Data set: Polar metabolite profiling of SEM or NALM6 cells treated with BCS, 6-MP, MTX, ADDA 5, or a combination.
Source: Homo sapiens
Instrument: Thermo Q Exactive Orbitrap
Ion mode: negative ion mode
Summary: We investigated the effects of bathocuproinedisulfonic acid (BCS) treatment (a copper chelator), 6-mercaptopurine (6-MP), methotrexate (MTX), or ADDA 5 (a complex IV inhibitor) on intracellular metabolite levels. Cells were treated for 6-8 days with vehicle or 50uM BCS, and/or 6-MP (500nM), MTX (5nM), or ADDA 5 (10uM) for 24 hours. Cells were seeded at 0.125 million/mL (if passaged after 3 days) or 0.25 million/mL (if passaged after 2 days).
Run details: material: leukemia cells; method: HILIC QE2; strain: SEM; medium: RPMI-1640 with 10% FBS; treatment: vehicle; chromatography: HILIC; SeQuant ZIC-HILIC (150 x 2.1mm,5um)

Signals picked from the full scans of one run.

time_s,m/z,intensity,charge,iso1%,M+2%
769,317.063,1.3e5,-,-,-
770,197.995,1.4e6,-,-,-
770,169.993,1.1e6,-,-,-
770,200.986,7.5e5,-,-,-
770,197.915,6.9e5,-,-,-
770,124.995,6.8e5,-,-,-
770,319.031,6.2e5,-,-,-
770,107.992,6.0e5,-,-,-
770,219.969,5.9e5,-,-,-
770,154.003,5.7e5,-,-,-
770,154.005,5.6e5,-,-,-
770,108.993,4.7e5,-,-,-
770,226.019,3.2e5,-,-,-
770,153.948,2.8e5,-,-,-
770,139.995,2.6e5,-,-,-
770,167.990,2.1e5,-,-,-
770,233.031,2.0e5,-,-,-
770,317.936,1.9e5,-,-,-
770,352.052,1.7e5,-,-,-
770,152.998,1.7e5,-,-,-
772,214.986,4.7e5,-,-,-
772,287.041,3.0e5,1,18,-
772,267.072,2.5e5,-,-,-
772,123.996,2.0e5,-,-,-
772,93.035,1.9e5,-,-,-
772,351.057,1.7e5,-,-,-
772,96.004,1.6e5,-,-,-
772,197.964,1.4e5,-,-,-
772,198.014,1.4e5,-,-,-
772,177.041,1.3e5,-,-,-
772,331.031,1.3e5,-,-,-
773,461.058,9.8e5,1,21,8
773,339.057,3.3e5,-,-,-
773,259.046,2.3e5,-,-,-
773,122.026,1.6e5,-,-,-
773,212.003,1.5e5,-,-,-
775,215.978,2.6e5,-,-,-
775,236.998,2.4e5,-,-,-
775,251.041,2.3e5,-,-,-
775,372.058,2.2e5,-,-,-
775,307.031,1.6e5,-,-,-
776,153.992,4.4e5,-,-,-
776,349.042,3.1e5,1,18,-
776,337.959,1.7e5,-,-,-
776,123.996,1.7e5,-,-,-
776,131.000,1.3e5,-,-,-
779,260.041,1.3e5,-,-,-
779,304.031,1.7e5,-,-,-
782,509.078,1.3e5,-,-,-
784,516.966,1.6e5,1,26,12
785,427.054,3.1e5,1,13,-
785,118.989,2.3e5,-,-,-
785,221.031,1.7e5,-,-,-
787,256.955,8.4e5,1,7,3
787,138.966,4.8e5,-,-,-
787,116.000,1.4e5,-,-,-
788,111.010,7.5e5,-,-,-
788,236.933,2.0e5,-,-,-
790,337.042,1.1e6,1,13,3
790,87.009,7.1e5,-,-,-
790,278.980,1.6e5,-,-,-
790,116.980,1.5e5,-,-,-
791,172.026,6.3e5,-,-,-
796,521.984,8.9e5,1,12,4
796,543.952,6.1e5,1,23,15
797,579.028,2.3e5,1,14,-
797,271.473,2.2e5,2,22,-
799,141.021,8.2e5,-,-,-
800,312.036,4.1e5,1,14,-
804,219.015,7.3e5,1,7,-
804,80.965,6.9e5,-,-,-
804,345.058,5.7e5,1,15,-
808,349.042,2.7e5,-,-,-
808,289.020,1.8e5,1,13,-
810,231.015,1.4e5,-,-,-
811,159.031,1.6e5,-,-,-
813,245.031,1.6e5,-,-,-
814,173.010,3.0e5,-,-,-
816,303.036,1.6e5,1,11,-
817,205.000,1.5e5,-,-,-
819,229.959,1.5e5,-,-,-
819,91.022,3.8e5,-,-,-
819,259.010,2.0e5,1,9,-
819,187.967,1.6e5,-,-,-
820,337.042,8.9e5,1,13,3
824,215.998,1.5e5,-,-,-
825,199.009,3.8e5,1,16,-
827,117.021,3.4e5,-,-,-
828,394.063,2.8e5,1,12,-
837,319.031,3.4e5,-,-,-
840,373.042,3.4e5,1,15,-
840,364.027,2.8e5,-,-,-
840,284.041,2.2e5,1,13,-
840,240.052,1.8e6,1,11,2
840,111.010,7.8e5,1,6,-
840,110.026,7.1e5,1,7,-
840,80.965,6.9e5,-,-,-
840,345.058,5.2e5,1,15,6
840,216.052,4.2e5,1,9,-
840,418.030,3.4e5,1,12,-
840,663.117,2.6e5,1,25,-
840,440.011,2.1e5,1,15,-
840,196.062,1.4e5,-,-,-
842,342.045,1.2e6,1,12,-
842,159.529,3.0e5,-,-,-
842,172.063,1.9e5,-,-,-
843,273.062,4.0e5,1,13,-
843,313.004,1.5e5,-,-,-
845,335.062,6.1e5,1,12,-
845,435.079,1.6e5,1,17,-
846,217.036,2.0e5,-,-,-
848,275.041,2.0e5,1,11,-
853,153.114,1.5e5,-,-,-
876,347.026,9.6e5,-,-,-
882,185.988,2.0e5,-,-,-
883,369.198,1.5e5,1,14,-
885,131.084,1.3e6,1,6,-
885,195.087,4.1e5,1,7,-
885,188.021,1.8e5,-,-,-
885,235.079,1.7e5,-,-,-
886,229.977,2.1e5,-,-,-
888,183.114,1.1e6,-,-,-
888,138.095,3.9e5,-,-,-
888,194.907,3.3e5,-,-,-
888,178.061,3.2e5,-,-,-
888,205.095,1.4e5,-,-,-
889,80.965,6.4e5,-,-,-
891,116.930,6.3e5,-,-,-
896,519.050,1.8e5,1,24,-
904,254.982,2.3e5,1,7,5
906,80.965,6.4e5,-,-,-
916,80.965,6.2e5,-,-,-
916,128.037,4.0e5,-,-,-
922,214.000,7.8e5,-,-,-
923,127.005,3.0e5,-,-,-
933,170.011,4.2e5,-,-,-
933,141.021,1.4e5,-,-,-
942,80.965,6.1e5,-,-,-
947,128.037,4.1e5,-,-,-
950,378.988,5.4e5,1,16,3
951,322.981,1.7e5,-,-,-
951,168.985,1.4e5,-,-,-
954,432.943,2.4e5,-,-,-
956,426.955,2.4e5,-,-,-
957,366.971,1.9e5,1,20,-
957,101.025,3.4e5,1,5,-
959,94.981,2.2e6,-,-,-
959,80.965,6.6e5,-,-,-
963,426.955,2.0e5,1,15,-
970,80.965,5.9e5,-,-,-
970,128.037,4.2e5,-,-,-
971,444.948,1.3e5,1,21,13
971,141.003,1.9e5,1,8,-
971,335.008,1.8e5,1,15,5
992,91.022,3.3e5,-,-,-
996,363.977,6.3e5,1,15,5
996,128.037,4.1e5,-,-,-
1002,111.010,4.4e5,-,-,-
1007,94.981,2.0e6,-,-,-
1009,128.037,4.0e5,-,-,-
1018,89.024,3.4e5,-,-,-
1020,80.965,5.9e5,-,-,-
1020,111.010,4.5e5,-,-,-
1020,128.037,4.2e5,-,-,-
1020,172.959,2.5e5,-,-,-
1023,101.025,3.1e5,-,-,-
1027,111.010,4.4e5,-,-,-
1032,91.022,3.6e5,-,-,-
1032,154.949,1.7e5,-,-,-
1035,101.025,2.9e5,-,-,-
1038,94.981,1.9e6,-,-,-
1041,80.965,5.7e5,-,-,-
1041,89.024,3.6e5,-,-,-
1046,101.025,2.8e5,-,-,-
1047,111.010,4.3e5,-,-,-
1052,94.981,1.9e6,-,-,-
1058,111.010,3.9e5,-,-,-
1069,127.005,2.4e5,-,-,-
1071,101.025,2.8e5,-,-,-
1072,94.981,1.9e6,-,-,-
1077,89.024,3.6e5,-,-,-
1079,91.022,3.3e5,-,-,-
1083,94.981,1.9e6,-,-,-
1083,96.960,2.8e5,-,-,-
1085,180.959,1.9e5,1,14,-
1086,87.009,2.6e5,-,-,-
1086,94.993,2.0e5,-,-,-
1086,158.936,1.6e5,-,-,-
1091,246.930,1.7e5,1,16,-
1097,224.907,1.4e5,-,-,-
1105,80.965,6.3e5,-,-,-
1108,94.981,2.2e6,-,-,-
1108,365.993,2.1e5,1,22,-
1109,145.985,1.0e6,-,-,-
1109,123.972,1.5e5,-,-,-
1112,171.140,1.6e5,-,-,-
1112,229.025,1.4e5,-,-,-
1114,162.954,5.3e5,-,-,-
1114,122.964,2.0e5,-,-,-
1114,122.973,1.8e5,-,-,-
